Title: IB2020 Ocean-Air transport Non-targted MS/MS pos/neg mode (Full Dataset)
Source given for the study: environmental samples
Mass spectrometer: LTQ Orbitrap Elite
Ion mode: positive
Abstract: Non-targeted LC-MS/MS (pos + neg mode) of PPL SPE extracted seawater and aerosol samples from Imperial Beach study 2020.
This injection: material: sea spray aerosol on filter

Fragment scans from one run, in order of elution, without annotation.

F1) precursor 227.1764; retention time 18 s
ProductMz: 227.1749; 100.1116; 209.1642; 199.0741
Relative intensity: 100; 64; 42; 4

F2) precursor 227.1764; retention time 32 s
ProductMz: 227.1747; 100.1115; 209.1640; 199.0758; 199.0391
Relative intensity: 100; 62; 39; 3; 2

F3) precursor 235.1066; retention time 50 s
ProductMz: 235.1049; 151.0384; 111.0531; 217.1205; 217.0839; 217.1585; 227.0116; 189.0892; 193.0846; 175.1106; 189.1264; 131.9734
Relative intensity: 100; 50; 16; 3; 3; 3; 3; 2; 2; 2; 2; 2

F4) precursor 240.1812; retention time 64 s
ProductMz: 195.1234; 157.0838; 57.0570; 154.8069; 216.9153; 57.0626
Relative intensity: 100; 99; 86; 86; 81; 74

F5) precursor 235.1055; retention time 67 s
ProductMz: 235.1062; 151.0385; 111.0531; 217.1576; 217.0854
Relative intensity: 100; 48; 20; 3; 3

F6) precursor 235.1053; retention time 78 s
ProductMz: 235.1064; 151.0383; 111.0529; 217.1191; 217.0867; 217.1589; 189.0911
Relative intensity: 100; 49; 17; 3; 3; 2; 2

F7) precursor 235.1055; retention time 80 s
ProductMz: 235.1062; 151.0383; 111.0530; 217.1205; 189.0898; 175.1104
Relative intensity: 100; 50; 19; 4; 2; 2

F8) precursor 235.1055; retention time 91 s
ProductMz: 235.1060; 151.0383; 111.0530; 217.1214; 217.1575; 189.0907; 193.1216
Relative intensity: 100; 45; 17; 3; 3; 2; 2

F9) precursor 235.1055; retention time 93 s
ProductMz: 235.1064; 151.0385; 111.0531; 217.0850; 217.1591; 189.0909; 175.0761; 217.1231; 175.1117
Relative intensity: 100; 47; 16; 3; 2; 2; 2; 2; 2

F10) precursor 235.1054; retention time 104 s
ProductMz: 235.1060; 151.0383; 111.0531; 217.1574; 217.1205; 175.1113
Relative intensity: 100; 46; 16; 3; 3; 2

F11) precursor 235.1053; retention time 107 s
ProductMz: 235.1064; 151.0384; 111.0531; 217.1208; 189.0907; 217.0860; 175.1113
Relative intensity: 100; 48; 17; 3; 2; 2; 2

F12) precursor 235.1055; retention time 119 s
ProductMz: 235.1064; 151.0385; 111.0531; 217.0865; 175.1113; 217.1227; 193.1219; 193.0853; 217.1599
Relative intensity: 100; 48; 18; 3; 2; 2; 2; 2; 2

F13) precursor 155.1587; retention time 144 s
ProductMz: 155.1586; 121.0975; 92.0600; 91.0537; 131.9737; 109.0644
Relative intensity: 100; 73; 28; 15; 4; 3

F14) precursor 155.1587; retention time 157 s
ProductMz: 155.1586; 121.0976; 92.0600; 91.0538
Relative intensity: 100; 75; 28; 16

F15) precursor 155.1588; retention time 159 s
ProductMz: 155.1586; 121.0976; 92.0600; 91.0538
Relative intensity: 100; 76; 29; 16

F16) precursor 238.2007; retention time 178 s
ProductMz: 220.1685; 220.1336; 220.0965; 152.0253; 99.1321; 116.0591; 58.8894; 111.8481; 59.0895
Relative intensity: 100; 72; 43; 36; 27; 24; 24; 22; 20

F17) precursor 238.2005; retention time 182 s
ProductMz: 220.1315; 220.1692; 220.0967; 187.1514; 171.8041; 178.0857; 120.8745; 220.0340; 84.9370
Relative intensity: 100; 77; 77; 39; 37; 29; 27; 27; 27

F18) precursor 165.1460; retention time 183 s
ProductMz: 165.1461; 147.0798; 137.0955; 123.0797; 119.0849; 137.0589; 141.9778; 131.0851; 150.1222
Relative intensity: 100; 2; 2; 2; 1; 1; 1; 1; 1

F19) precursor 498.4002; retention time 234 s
ProductMz: 453.3412; 435.3322; 322.2501; 184.0724; 396.3778; 335.1278; 75.9042; 197.8378; 112.0335; 106.9893
Relative intensity: 100; 70; 13; 12; 8; 6; 6; 6; 6; 6

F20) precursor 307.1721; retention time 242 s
ProductMz: 185.1359; 307.1724; 186.1392
Relative intensity: 100; 84; 7

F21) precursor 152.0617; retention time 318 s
ProductMz: 152.0618; 145.0645; 146.0680; 103.0538; 128.0571; 104.0571
Relative intensity: 100; 2; 2; 1; 1; 1

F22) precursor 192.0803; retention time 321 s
ProductMz: 192.0801; 169.0642; 160.0755
Relative intensity: 100; 63; 4

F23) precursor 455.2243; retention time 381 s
ProductMz: 325.1602; 455.2192; 267.1193; 209.0778; 179.1032; 123.0413; 139.0725; 137.0573; 121.0619; 193.0818; 381.1849; 181.0821; 165.0882; 251.1243
Relative intensity: 100; 62; 54; 45; 25; 23; 23; 19; 19; 18; 17; 16; 15; 14

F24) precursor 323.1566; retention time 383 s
ProductMz: 323.1542; 180.0625; 305.1708; 166.0834; 291.1539; 261.1813; 263.1265; 277.1781; 263.1610; 295.0933; 305.0749; 265.1396; 179.1047; 193.0831
Relative intensity: 100; 30; 10; 6; 5; 5; 4; 4; 3; 3; 3; 3; 3; 2

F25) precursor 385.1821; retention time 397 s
ProductMz: 255.1196; 137.0568; 198.1481; 183.0622; 123.0409; 139.0722; 167.0330; 197.0777; 197.1138; 181.0827; 185.1144; 255.1558; 181.0488; 325.1055
Relative intensity: 100; 43; 38; 33; 32; 30; 23; 20; 19; 18; 16; 15; 15; 14

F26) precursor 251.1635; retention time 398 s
ProductMz: 251.1614; 233.1525; 205.1580; 191.1424; 191.1050; 223.0755; 123.0798; 215.1418; 233.1173; 147.1164; 187.1479; 137.0955; 149.0956; 163.1106
Relative intensity: 100; 8; 3; 2; 2; 2; 2; 2; 2; 1; 1; 1; 1; 1

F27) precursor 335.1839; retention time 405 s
ProductMz: 289.1789; 335.1818; 243.1735; 271.1684; 317.1722; 225.1630
Relative intensity: 100; 92; 33; 10; 7; 5

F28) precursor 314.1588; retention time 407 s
ProductMz: 219.1367; 180.1139; 296.2019; 165.0899; 191.1042; 296.1330; 143.8181; 296.1645; 72.0801; 119.0842; 77.0330; 121.9675; 82.8832; 72.0835
Relative intensity: 100; 94; 49; 46; 32; 24; 22; 22; 20; 19; 19; 19; 18; 18

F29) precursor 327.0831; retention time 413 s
ProductMz: 327.0790; 267.1002; 295.0930; 291.1542; 309.1120; 168.1007; 281.1159; 233.0363; 267.0640; 95.0847; 295.0582; 299.1234; 309.0744; 281.1518
Relative intensity: 100; 5; 4; 4; 4; 4; 3; 3; 3; 3; 3; 3; 3; 3

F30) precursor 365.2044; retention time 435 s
ProductMz: 265.0802; 365.2032; 146.9812; 247.0697; 321.1419; 164.9917; 203.0436; 305.1707; 221.0543
Relative intensity: 100; 74; 46; 34; 14; 10; 7; 6; 5

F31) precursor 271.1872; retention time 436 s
ProductMz: 271.1871; 240.2315; 254.2471; 241.2349
Relative intensity: 100; 10; 1; 1

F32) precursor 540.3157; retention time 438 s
ProductMz: 540.3156; 363.2241; 353.1954; 504.3374; 210.1103
Relative intensity: 100; 23; 20; 1; 1

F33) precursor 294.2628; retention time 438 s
ProductMz: 276.1976; 59.0494; 276.1613; 144.0019; 268.0188; 80.9683; 217.7925; 82.9370; 80.0279; 56.9460; 71.9952
Relative intensity: 100; 54; 42; 38; 34; 30; 30; 30; 29; 29; 28

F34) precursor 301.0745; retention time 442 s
ProductMz: 301.0722; 240.2314; 283.0745; 283.1677; 283.1332; 241.0854; 255.1750; 241.1205; 269.0792
Relative intensity: 100; 80; 17; 6; 5; 5; 5; 3; 3

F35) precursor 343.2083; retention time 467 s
ProductMz: 283.0973; 240.2326; 325.1427; 311.0917; 325.1787; 283.1325; 201.0742; 241.0837; 325.2171; 325.1100; 311.1264; 167.0699; 273.1111; 297.1504
Relative intensity: 100; 92; 84; 74; 72; 71; 59; 53; 52; 50; 47; 47; 46; 44

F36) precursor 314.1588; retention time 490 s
ProductMz: 254.1612; 238.1358; 180.1149; 212.1511; 219.1374; 296.1318; 123.1163; 306.0392; 166.1111; 263.7880; 67.9087; 68.0898; 98.9907; 52.9290
Relative intensity: 100; 87; 62; 51; 50; 42; 32; 29; 28; 27; 24; 23; 23; 21

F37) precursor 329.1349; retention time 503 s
ProductMz: 268.2624; 329.1356
Relative intensity: 100; 32

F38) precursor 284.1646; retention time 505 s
ProductMz: 172.0395; 284.1655; 155.0550; 281.0380; 268.0493; 264.0553; 266.1608; 241.1172; 256.0674; 266.1232; 170.9503; 269.0790; 142.8389
Relative intensity: 100; 56; 18; 10; 9; 8; 6; 6; 4; 4; 4; 4; 4

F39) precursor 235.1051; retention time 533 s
ProductMz: 235.1056; 151.0387; 111.0533; 152.0419
Relative intensity: 100; 56; 23; 3

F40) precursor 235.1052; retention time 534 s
ProductMz: 235.1053; 151.0385; 111.0531
Relative intensity: 100; 47; 17

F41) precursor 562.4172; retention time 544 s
ProductMz: 562.4179; 363.2235; 375.2973; 294.1737; 404.2230; 143.0848; 539.3828; 307.1512; 240.7881; 84.9582; 137.9438; 221.9465; 490.2169; 63.0379
Relative intensity: 100; 23; 19; 2; 2; 2; 2; 2; 2; 2; 2; 2; 2; 2

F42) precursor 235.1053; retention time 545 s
ProductMz: 235.1053; 151.0384; 111.0531
Relative intensity: 100; 46; 16

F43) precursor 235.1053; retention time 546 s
ProductMz: 235.1053; 151.0383; 111.0530; 217.1578
Relative intensity: 100; 46; 16; 2

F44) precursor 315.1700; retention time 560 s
ProductMz: 315.1694; 170.0849; 154.1078; 153.1016; 186.1642; 114.9607
Relative intensity: 100; 67; 34; 3; 3; 3

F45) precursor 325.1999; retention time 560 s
ProductMz: 307.1892; 275.1632; 127.0748; 257.1527; 179.1059; 181.1217; 247.1684; 229.1576; 293.1749; 289.1790; 279.1938; 261.1836; 155.0695; 123.0436
Relative intensity: 100; 96; 57; 40; 32; 32; 32; 28; 25; 18; 16; 15; 14; 13

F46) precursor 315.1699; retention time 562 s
ProductMz: 315.1694; 170.0852; 154.1080; 186.1644; 153.1019; 114.9609; 187.1111
Relative intensity: 100; 64; 35; 3; 3; 3; 3

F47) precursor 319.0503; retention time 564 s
ProductMz: 319.0504; 301.2155; 242.1609; 259.2047; 220.1237; 95.0853; 273.2198; 109.1006; 301.1802; 123.1167; 269.1894; 135.1166; 163.1478; 81.0696
Relative intensity: 100; 2; 2; 1; 1; 1; 1; 1; 1; 1; 1; 1; 1; 1

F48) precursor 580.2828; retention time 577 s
ProductMz: 123.0159; 240.0705; 291.1304; 279.1304; 363.1877; 184.0726; 208.1300; 151.0105; 179.0783; 340.1217; 307.1245; 193.0825; 277.1152; 208.0814
Relative intensity: 100; 39; 35; 26; 24; 21; 17; 14; 12; 11; 11; 9; 9; 8

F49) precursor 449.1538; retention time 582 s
ProductMz: 426.1378; 421.1325; 444.1486; 403.1214; 408.1252; 449.1491; 383.0961; 389.2639; 109.0997; 257.0622; 95.0844
Relative intensity: 100; 82; 77; 20; 14; 13; 8; 5; 5; 4; 4

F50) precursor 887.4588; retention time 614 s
ProductMz: 887.4569; 383.2024; 455.2242; 527.2413; 152.8805; 773.3755; 313.0710; 869.4517; 70.0002; 332.9900; 363.3968; 432.8665; 137.1692; 212.0269
Relative intensity: 100; 46; 32; 8; 5; 4; 3; 3; 3; 3; 3; 3; 3; 3

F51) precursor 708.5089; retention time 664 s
ProductMz: 551.3245; 495.2639; 662.3768; 454.8781; 161.0331; 553.8286; 61.0291; 227.1718
Relative intensity: 100; 82; 31; 30; 27; 26; 26; 26

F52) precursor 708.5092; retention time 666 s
ProductMz: 330.0875; 172.2252; 104.0870; 185.9724; 192.8492; 440.7614; 552.7277; 502.9524; 132.9172; 125.8728; 426.7977; 52.9754; 66.9330
Relative intensity: 100; 90; 90; 86; 83; 82; 79; 78; 78; 75; 75; 75; 72

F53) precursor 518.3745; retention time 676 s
ProductMz: 361.1911; 417.2535; 473.3160
Relative intensity: 100; 84; 26

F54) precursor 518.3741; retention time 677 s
ProductMz: 361.1911; 417.2536; 473.3187; 178.7876; 483.2137; 186.1351; 316.9466; 319.0673; 185.0280; 113.0588; 364.7156; 381.0310; 58.0731; 74.9812
Relative intensity: 100; 95; 29; 8; 8; 8; 8; 7; 7; 7; 7; 7; 6; 6

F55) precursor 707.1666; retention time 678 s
ProductMz: 707.1664; 81.8975; 519.3506; 377.8468; 197.8335; 377.9004; 423.1960; 236.2433; 170.0466; 264.7250; 107.1472; 233.2927
Relative intensity: 100; 6; 6; 6; 6; 5; 5; 5; 5; 5; 5; 4

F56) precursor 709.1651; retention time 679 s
ProductMz: 709.1649; 496.2659; 552.3284; 520.3605; 535.3794; 416.2005; 475.1921; 266.8146; 58.9355; 380.7442; 333.7869; 116.8751; 370.7344; 157.1832
Relative intensity: 100; 4; 3; 3; 3; 3; 3; 3; 3; 3; 3; 3; 2; 2

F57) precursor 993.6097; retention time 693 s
ProductMz: 993.6064; 481.2750; 535.3157; 313.2354; 681.3686; 735.4199; 401.2105; 148.1728; 464.5533; 385.1741; 983.4761; 503.4627; 181.0927; 757.9333
Relative intensity: 100; 13; 11; 9; 9; 7; 6; 5; 4; 4; 3; 3; 3; 3

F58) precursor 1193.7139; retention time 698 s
ProductMz: 1193.7104; 681.3788; 313.2363; 535.3190; 481.2736; 736.4230; 308.0995; 702.8884; 162.9724; 419.3653; 85.0875; 235.0083; 500.5327; 79.0100
Relative intensity: 100; 21; 20; 15; 12; 7; 7; 6; 6; 6; 6; 6; 6; 6

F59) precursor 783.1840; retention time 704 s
ProductMz: 783.1840; 743.6777; 241.0351; 70.8956; 86.8623; 556.3263; 103.0004; 60.9540; 119.0541; 351.8113; 63.9549; 493.9037; 127.8254; 74.9867
Relative intensity: 100; 1; 1; 1; 1; 1; 1; 1; 1; 1; 1; 1; 1; 1

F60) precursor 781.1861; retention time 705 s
ProductMz: 781.1859; 627.6797; 204.2560; 234.9529; 180.0719; 519.1954; 181.2286; 102.9451; 189.9193; 202.2437; 718.6906; 156.1165; 309.2574; 322.0341
Relative intensity: 100; 7; 6; 6; 5; 5; 5; 5; 5; 5; 5; 5; 5; 5

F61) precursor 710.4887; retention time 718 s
ProductMz: 591.3560; 647.4192; 535.2944; 553.3040; 497.2413; 479.2326; 276.2678; 495.2612; 199.1685; 609.3667
Relative intensity: 100; 79; 77; 35; 34; 26; 20; 14; 12; 9

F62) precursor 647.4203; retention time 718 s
ProductMz: 647.4176; 535.2945; 591.3575; 479.2336; 423.1674; 379.2969; 344.8762; 571.8848; 93.9919; 433.7795; 135.9104; 95.9581; 448.4358; 468.7786
Relative intensity: 100; 33; 32; 14; 3; 2; 2; 2; 2; 2; 2; 2; 2; 1

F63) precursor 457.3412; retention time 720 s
ProductMz: 233.0904; 345.2151; 120.9656; 251.1015; 171.0135; 363.2252; 399.1890
Relative intensity: 100; 69; 65; 16; 10; 6; 5

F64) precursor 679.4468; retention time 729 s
ProductMz: 549.3101; 511.2579; 605.3725; 493.2484; 495.2632; 439.2039; 567.3150; 679.4517; 661.4333; 551.3229; 455.1961; 330.6788; 437.1828; 446.3291
Relative intensity: 100; 55; 52; 48; 39; 25; 23; 17; 9; 8; 7; 5; 5; 5

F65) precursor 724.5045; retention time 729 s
ProductMz: 567.3209; 511.2587; 623.3834; 495.2626; 551.3279; 549.3118; 605.3702; 439.2016; 585.3312; 661.4342; 455.1986; 529.2637; 333.7840
Relative intensity: 100; 95; 36; 27; 26; 12; 12; 12; 7; 6; 6; 4; 4

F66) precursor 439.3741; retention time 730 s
ProductMz: 439.3740; 383.1394; 327.0761; 371.1613; 185.0275; 362.2706; 394.8863; 142.0794; 221.2671; 285.8689; 173.0166; 167.9668; 169.0704; 197.8304
Relative intensity: 100; 17; 16; 6; 1; 1; 1; 1; 1; 1; 1; 1; 1; 1

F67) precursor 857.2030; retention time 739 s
ProductMz: 857.2025; 462.1790; 130.9717; 351.0572; 706.9842; 343.9373; 181.9355; 179.2011; 81.9334; 70.9298
Relative intensity: 100; 2; 2; 2; 2; 2; 2; 2; 2; 2

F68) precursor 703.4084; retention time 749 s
ProductMz: 671.3809; 483.2245; 447.3071; 645.3640; 685.3944; 551.4995; 153.0522; 277.0592; 293.0928; 425.3253; 481.2468; 655.3461
Relative intensity: 100; 19; 13; 11; 11; 7; 7; 7; 6; 5; 5; 5

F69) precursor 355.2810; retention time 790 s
ProductMz: 355.2803; 91.0568; 285.0085; 303.0185; 268.9773; 114.0727; 286.9882; 73.0466; 133.1034; 142.9372
Relative intensity: 100; 16; 12; 7; 5; 4; 3; 1; 1; 1

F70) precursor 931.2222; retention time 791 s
ProductMz: 931.2194; 94.1298; 508.8771; 760.8984; 126.0583; 375.9330; 96.8827; 207.0372; 268.9408; 124.0037; 79.9909; 300.9807; 793.0517; 338.6803
Relative intensity: 100; 4; 3; 3; 3; 3; 3; 3; 3; 3; 3; 3; 3; 3

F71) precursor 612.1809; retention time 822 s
ProductMz: 357.0670; 355.0687; 239.0943; 91.0569; 299.0609; 356.0694; 301.0584; 167.0549; 241.0913; 285.0084; 420.9922; 300.0614; 375.0764; 240.0949
Relative intensity: 100; 58; 55; 45; 40; 37; 34; 28; 25; 20; 19; 18; 18; 17

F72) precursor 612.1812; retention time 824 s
ProductMz: 357.0668; 355.0688; 239.0942; 91.0569; 299.0607; 356.0694; 301.0581; 167.0549; 241.0911; 420.9917; 285.0084; 375.0772; 240.0950; 300.0612
Relative intensity: 100; 58; 51; 41; 37; 35; 33; 27; 24; 20; 19; 19; 16; 15

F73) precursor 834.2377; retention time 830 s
ProductMz: 299.0605; 355.0686; 239.0944; 167.0549; 357.0669; 301.0577; 356.0689; 300.0609; 359.0265; 361.0242; 91.0569; 360.0264; 240.0950; 225.0426
Relative intensity: 100; 96; 81; 59; 57; 47; 45; 37; 33; 32; 27; 26; 26; 24

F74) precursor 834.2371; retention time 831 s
ProductMz: 299.0609; 355.0694; 239.0942; 357.0665; 167.0549; 359.0282; 301.0592; 300.0611; 356.0698; 361.0249; 225.0425; 285.0092; 91.0568; 240.0952
Relative intensity: 100; 86; 83; 65; 57; 50; 47; 44; 42; 36; 33; 32; 26; 22

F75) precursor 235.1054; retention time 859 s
ProductMz: 235.1059; 151.0385; 111.0531; 211.9271; 217.1586
Relative intensity: 100; 51; 18; 3; 2

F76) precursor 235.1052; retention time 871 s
ProductMz: 235.1061; 151.0386; 111.0531; 217.1580
Relative intensity: 100; 49; 16; 2

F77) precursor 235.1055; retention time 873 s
ProductMz: 235.1059; 151.0383; 111.0530; 217.1211
Relative intensity: 100; 50; 16; 2

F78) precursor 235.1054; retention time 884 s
ProductMz: 235.1059; 151.0384; 111.0530; 217.1189; 217.1580; 217.0844
Relative intensity: 100; 48; 19; 2; 2; 2

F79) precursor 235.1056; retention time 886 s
ProductMz: 235.1060; 151.0384; 111.0531; 217.1582
Relative intensity: 100; 47; 16; 2

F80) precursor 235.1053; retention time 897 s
ProductMz: 235.1058; 151.0383; 111.0529; 217.1579; 217.1203
Relative intensity: 100; 45; 17; 3; 2

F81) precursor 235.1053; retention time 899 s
ProductMz: 235.1059; 151.0384; 111.0530
Relative intensity: 100; 50; 19

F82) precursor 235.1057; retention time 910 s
ProductMz: 235.1057; 151.0383; 111.0531; 217.1572; 175.1480; 217.0853; 189.0905; 217.1212
Relative intensity: 100; 48; 16; 3; 2; 2; 2; 2

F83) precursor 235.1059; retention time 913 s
ProductMz: 235.1063; 151.0386; 111.0533; 217.1581; 217.0854; 175.0747; 217.1210; 193.1221; 175.1110; 189.0904; 189.1265; 179.1058; 161.0951
Relative intensity: 100; 54; 16; 5; 4; 4; 3; 3; 3; 3; 3; 2; 2

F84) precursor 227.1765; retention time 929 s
ProductMz: 227.1748; 100.1116; 209.1641; 117.1385
Relative intensity: 100; 61; 44; 3

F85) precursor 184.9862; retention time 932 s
ProductMz: 132.9661; 161.9693; 157.1000; 114.9562; 133.9738; 170.1887; 157.0646; 152.8108; 148.1604; 115.1502; 112.1456; 150.9758; 61.9695; 85.9164
Relative intensity: 100; 83; 57; 57; 54; 53; 51; 50; 50; 47; 46; 45; 43; 40
